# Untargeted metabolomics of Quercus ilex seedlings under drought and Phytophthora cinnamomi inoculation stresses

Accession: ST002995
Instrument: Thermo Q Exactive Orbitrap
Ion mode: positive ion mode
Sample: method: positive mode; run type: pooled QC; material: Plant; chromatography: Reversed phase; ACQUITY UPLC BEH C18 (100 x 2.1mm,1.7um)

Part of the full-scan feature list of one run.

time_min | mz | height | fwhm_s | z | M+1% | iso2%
8.19 | 527.245 | 2.0e6 | 3 | 1 | 31 | -
8.19 | 341.266 | 1.9e6 | 17 | 1 | 22 | -
8.19 | 509.367 | 9.3e5 | 4 | - | - | -
8.19 | 194.117 | 8.8e5 | 7 | - | - | -
8.20 | 489.357 | 5.8e6 | 4 | 1 | 29 | 7
8.20 | 668.436 | 3.8e6 | 4 | 1 | 40 | -
8.20 | 205.158 | 3.5e6 | 4 | - | - | -
8.20 | 353.229 | 3.0e6 | 4 | - | - | -
8.20 | 451.320 | 2.5e6 | 3 | 1 | 31 | -
8.20 | 557.292 | 2.3e6 | 7 | 1 | 33 | -
8.20 | 471.346 | 1.9e6 | 4 | 1 | 41 | -
8.20 | 251.059 | 1.6e6 | 3 | - | - | -
8.20 | 541.297 | 1.3e6 | 5 | 1 | 34 | -
8.20 | 237.079 | 1.1e6 | 17 | - | - | -
8.20 | 735.361 | 1.1e6 | 4 | 1 | 42 | -
8.20 | 241.216 | 1.1e6 | 7 | - | - | -
8.20 | 227.164 | 1.0e6 | 4 | - | - | -
8.20 | 283.085 | 9.3e5 | 3 | - | - | -
8.21 | 261.182 | 3.3e6 | 4 | 1 | 13 | -
8.21 | 231.135 | 1.4e6 | 10 | - | - | -
8.23 | 325.273 | 1.8e6 | 4 | - | - | -
8.23 | 379.172 | 8.8e5 | 7 | - | - | -
8.24 | 276.268 | 8.6e6 | 4 | 1 | 20 | -
8.24 | 279.193 | 2.5e6 | 8 | 1 | 17 | -
8.24 | 339.054 | 1.4e6 | 18 | 1 | 20 | 14
8.24 | 317.135 | 1.1e6 | 4 | - | - | -
8.24 | 237.145 | 9.3e5 | 5 | - | - | -
8.26 | 513.230 | 4.7e6 | 3 | 1 | 24 | -
8.27 | 163.039 | 1.1e6 | 5 | - | - | -
8.28 | 203.179 | 5.7e6 | 9 | 1 | 16 | -
8.28 | 259.094 | 1.8e6 | 5 | - | - | -
8.30 | 251.161 | 3.0e6 | 4 | - | - | -
8.30 | 277.071 | 1.4e6 | 22 | - | - | -
8.30 | 211.169 | 1.4e6 | 4 | - | - | -
8.30 | 193.158 | 1.4e6 | 4 | - | - | -
8.30 | 425.250 | 1.2e6 | 5 | 1 | 23 | -
8.30 | 263.125 | 1.1e6 | 6 | - | - | -
8.30 | 385.164 | 9.7e5 | 7 | - | - | -
8.31 | 531.349 | 4.3e6 | 6 | 1 | 31 | -
8.32 | 259.166 | 9.9e5 | 5 | - | - | -
8.35 | 555.277 | 4.8e6 | 5 | 1 | 29 | -
8.35 | 140.068 | 1.9e6 | 79 | - | - | -
8.35 | 221.190 | 1.4e6 | 14 | - | - | -
8.36 | 255.156 | 1.5e6 | 4 | - | - | -
8.36 | 311.219 | 1.3e6 | 5 | - | - | -
8.38 | 282.204 | 9.7e5 | 3 | - | - | -
8.38 | 249.182 | 8.7e5 | 5 | - | - | -
8.40 | 170.096 | 9.3e5 | 7 | - | - | -
8.42 | 529.334 | 4.8e6 | 6 | 1 | 26 | -
8.42 | 273.153 | 1.2e6 | 4 | 2 | 25 | -
8.42 | 309.278 | 1.0e6 | 7 | 1 | 24 | -
8.42 | 309.203 | 8.9e5 | 7 | - | - | -
8.43 | 249.146 | 3.2e6 | 4 | - | - | -
8.43 | 291.268 | 1.3e6 | 7 | - | - | -
8.43 | 227.164 | 8.7e5 | 4 | - | - | -
8.44 | 341.266 | 2.6e6 | 5 | 1 | 21 | -
8.44 | 249.109 | 1.9e6 | 3 | - | - | -
8.44 | 537.266 | 1.5e6 | 4 | 1 | 27 | -
8.44 | 279.193 | 9.1e5 | 4 | - | - | -
8.46 | 847.183 | 6.5e6 | 4 | 1 | 45 | 14
8.46 | 825.201 | 4.9e6 | 4 | 1 | 51 | -
8.46 | 432.078 | 1.5e6 | 3 | 2 | 37 | -
8.46 | 381.260 | 1.4e6 | 6 | 1 | 23 | -
8.46 | 183.065 | 1.0e6 | 4 | - | - | -
8.47 | 161.096 | 2.2e6 | 4 | - | - | -
8.47 | 165.054 | 1.7e6 | 4 | - | - | -
8.47 | 279.099 | 1.7e6 | 3 | - | - | -
8.47 | 365.163 | 1.4e6 | 3 | - | - | -
8.47 | 203.106 | 1.3e6 | 3 | - | - | -
8.47 | 299.161 | 1.1e6 | 3 | - | - | -
8.47 | 221.117 | 8.9e5 | 3 | - | - | -
8.47 | 339.154 | 8.7e5 | 3 | - | - | -
8.49 | 437.193 | 8.0e6 | 4 | 1 | 27 | -
8.49 | 415.211 | 2.8e6 | 4 | - | - | -
8.49 | 191.143 | 2.7e6 | 4 | 1 | 13 | -
8.49 | 432.237 | 1.5e6 | 3 | - | - | -
8.49 | 213.125 | 1.4e6 | 3 | - | - | -
8.49 | 149.096 | 9.0e5 | 4 | - | - | -
8.50 | 521.271 | 2.2e6 | 5 | 1 | 34 | -
8.51 | 123.117 | 3.2e6 | 4 | - | - | -
8.51 | 253.074 | 2.9e6 | 3 | - | - | -
8.51 | 673.391 | 2.8e6 | 4 | 1 | 45 | -
8.51 | 275.200 | 2.0e6 | 4 | - | - | -
8.51 | 285.100 | 1.3e6 | 3 | - | - | -
8.51 | 297.182 | 1.2e6 | 4 | - | - | -
8.51 | 625.318 | 1.1e6 | 3 | - | - | -
8.51 | 183.138 | 9.4e5 | 6 | - | - | -
8.51 | 227.161 | 9.1e5 | 4 | - | - | -
8.51 | 271.121 | 9.0e5 | 3 | - | - | -
8.53 | 105.033 | 2.8e6 | 4 | - | - | -
8.53 | 181.122 | 2.0e6 | 4 | - | - | -
8.53 | 425.250 | 1.8e6 | 7 | 1 | 24 | -
8.53 | 167.070 | 1.5e6 | 4 | - | - | -
8.53 | 497.214 | 1.4e6 | 3 | - | - | -
8.54 | 347.315 | 1.4e6 | 5 | 1 | 23 | -
8.54 | 186.981 | 1.0e6 | 211 | - | - | -
8.55 | 293.283 | 2.7e6 | 5 | 1 | 20 | -
8.55 | 311.294 | 1.1e6 | 5 | - | - | -
8.57 | 365.265 | 1.8e6 | 21 | 1 | 23 | -
8.57 | 259.166 | 1.4e6 | 7 | - | - | -
8.57 | 160.005 | 1.0e6 | 181 | - | - | -
8.58 | 125.986 | 8.5e6 | 27 | - | - | -
8.58 | 275.161 | 2.1e6 | 6 | 1 | 15 | -
8.58 | 253.179 | 1.2e6 | 3 | - | - | -
8.59 | 274.274 | 1.6e6 | 4 | - | - | -
8.59 | 337.067 | 1.2e6 | 3 | - | - | -
8.62 | 555.277 | 5.6e6 | 3 | 1 | 26 | -
8.62 | 847.183 | 5.0e6 | 3 | 1 | 49 | -
8.62 | 825.201 | 4.8e6 | 4 | 1 | 48 | -
8.62 | 203.179 | 3.6e6 | 7 | 1 | 16 | -
8.62 | 527.318 | 2.6e6 | 5 | 1 | 33 | -
8.62 | 253.140 | 2.4e6 | 4 | - | - | -
8.62 | 129.127 | 1.7e6 | 3 | - | - | -
8.62 | 432.078 | 1.4e6 | 3 | - | - | -
8.62 | 205.195 | 1.3e6 | 3 | - | - | -
8.62 | 286.124 | 1.2e6 | 3 | - | - | -
8.62 | 231.159 | 1.2e6 | 3 | - | - | -
8.62 | 539.154 | 8.6e5 | 3 | - | - | -
8.64 | 299.161 | 7.1e6 | 3 | 1 | 17 | -
8.64 | 221.117 | 3.2e6 | 3 | - | - | -
8.64 | 111.117 | 2.0e6 | 4 | - | - | -
8.64 | 277.179 | 1.7e6 | 3 | - | - | -
8.64 | 294.206 | 1.2e6 | 3 | - | - | -
8.64 | 309.205 | 1.2e6 | 3 | - | - | -
8.65 | 290.284 | 3.2e6 | 4 | 1 | 19 | -
8.65 | 199.169 | 2.5e6 | 4 | - | - | -
8.65 | 425.250 | 1.2e6 | 4 | 1 | 23 | -
8.68 | 221.190 | 2.3e6 | 5 | 1 | 18 | -
8.68 | 553.261 | 1.4e6 | 6 | 1 | 32 | -
8.69 | 172.169 | 3.3e6 | 3 | - | - | -
8.69 | 263.198 | 2.8e6 | 3 | - | - | -
8.69 | 194.151 | 1.8e6 | 3 | - | - | -
8.69 | 523.287 | 1.0e6 | 7 | 1 | 26 | -
8.70 | 527.245 | 5.4e6 | 3 | 1 | 27 | -
8.72 | 673.391 | 2.6e6 | 4 | 1 | 41 | -
8.72 | 309.278 | 1.6e6 | 6 | 1 | 23 | -
8.72 | 291.267 | 1.1e6 | 6 | 1 | 25 | -
8.72 | 119.084 | 1.1e6 | 5 | - | - | -
8.73 | 135.080 | 2.4e6 | 3 | - | - | -
8.73 | 347.315 | 1.4e6 | 5 | - | - | -
8.73 | 311.294 | 9.6e5 | 6 | - | - | -
8.74 | 474.284 | 7.2e6 | 4 | 1 | 31 | -
8.74 | 243.096 | 6.9e6 | 3 | 2 | 30 | -
8.74 | 119.085 | 5.5e6 | 3 | 1 | 9 | -
8.74 | 460.268 | 5.2e6 | 4 | 1 | 28 | -
8.74 | 846.441 | 3.7e6 | 2 | - | - | -
8.74 | 483.248 | 3.1e6 | 4 | 1 | 27 | -
8.74 | 499.163 | 3.1e6 | 4 | 1 | 31 | -
8.74 | 281.138 | 3.0e6 | 4 | - | - | -
8.74 | 867.370 | 2.9e6 | 2 | - | - | -
8.74 | 227.082 | 1.6e6 | 3 | - | - | -
8.74 | 247.596 | 1.6e6 | 4 | - | - | -
8.74 | 488.300 | 1.5e6 | 3 | - | - | -
8.74 | 458.253 | 1.3e6 | 4 | - | - | -
8.74 | 783.500 | 1.2e6 | 3 | 1 | 44 | -
8.74 | 505.180 | 9.1e5 | 3 | - | - | -
8.76 | 446.253 | 5.3e6 | 5 | 1 | 26 | 4
8.76 | 476.263 | 5.2e6 | 4 | 1 | 27 | -
8.76 | 462.248 | 3.2e6 | 4 | 1 | 31 | -
8.76 | 444.237 | 2.9e6 | 4 | 1 | 27 | -
8.76 | 805.433 | 9.5e5 | 6 | - | - | -
8.78 | 423.235 | 1.7e6 | 4 | 1 | 22 | -
8.78 | 252.229 | 1.5e6 | 3 | - | - | -
8.80 | 817.433 | 3.7e6 | 3 | 1 | 51 | -
8.80 | 487.341 | 1.6e6 | 3 | - | - | -
8.80 | 469.331 | 1.6e6 | 3 | - | - | -
8.80 | 812.478 | 9.8e5 | 3 | - | - | -
8.81 | 249.146 | 2.6e6 | 3 | - | - | -
8.81 | 227.164 | 1.9e6 | 3 | - | - | -
8.81 | 365.266 | 1.0e6 | 7 | - | - | -
8.81 | 181.122 | 8.8e5 | 4 | - | - | -
8.82 | 263.198 | 2.2e6 | 8 | 1 | 17 | -
8.82 | 293.151 | 1.0e6 | 4 | - | - | -
8.82 | 557.292 | 9.5e5 | 4 | 1 | 23 | -
8.82 | 271.169 | 9.1e5 | 3 | - | - | -
8.84 | 521.271 | 4.2e6 | 4 | 1 | 25 | -
8.84 | 261.182 | 2.8e6 | 5 | 1 | 14 | -
8.84 | 359.219 | 2.1e6 | 3 | - | - | -
8.84 | 309.278 | 1.6e6 | 4 | 1 | 23 | -
8.84 | 239.200 | 1.4e6 | 5 | - | - | -
8.84 | 291.268 | 1.4e6 | 5 | - | - | -
8.84 | 327.289 | 1.0e6 | 4 | - | - | -
8.84 | 333.203 | 8.7e5 | 4 | - | - | -
8.85 | 471.346 | 7.3e6 | 3 | 1 | 29 | -
8.85 | 228.195 | 5.2e6 | 3 | - | - | -
8.85 | 635.414 | 5.2e6 | 3 | 1 | 39 | -
8.85 | 814.493 | 4.0e6 | 3 | 1 | 43 | -
8.85 | 881.419 | 3.5e6 | 3 | 1 | 47 | 14
8.85 | 797.467 | 2.8e6 | 3 | 1 | 41 | -
8.85 | 205.158 | 2.0e6 | 3 | - | - | -
8.85 | 819.951 | 2.0e6 | 3 | - | - | -
8.85 | 513.339 | 1.5e6 | 3 | - | - | -
8.85 | 468.329 | 1.5e6 | 2 | - | - | -
8.85 | 435.325 | 1.4e6 | 3 | - | - | -
8.85 | 531.349 | 1.3e6 | 2 | - | - | -
8.85 | 175.148 | 1.1e6 | 3 | - | - | -
8.85 | 511.339 | 1.0e6 | 8 | 1 | 39 | -
8.85 | 425.341 | 9.9e5 | 3 | - | - | -
8.85 | 355.245 | 8.9e5 | 3 | - | - | -
8.87 | 537.266 | 8.7e6 | 13 | 1 | 28 | 6
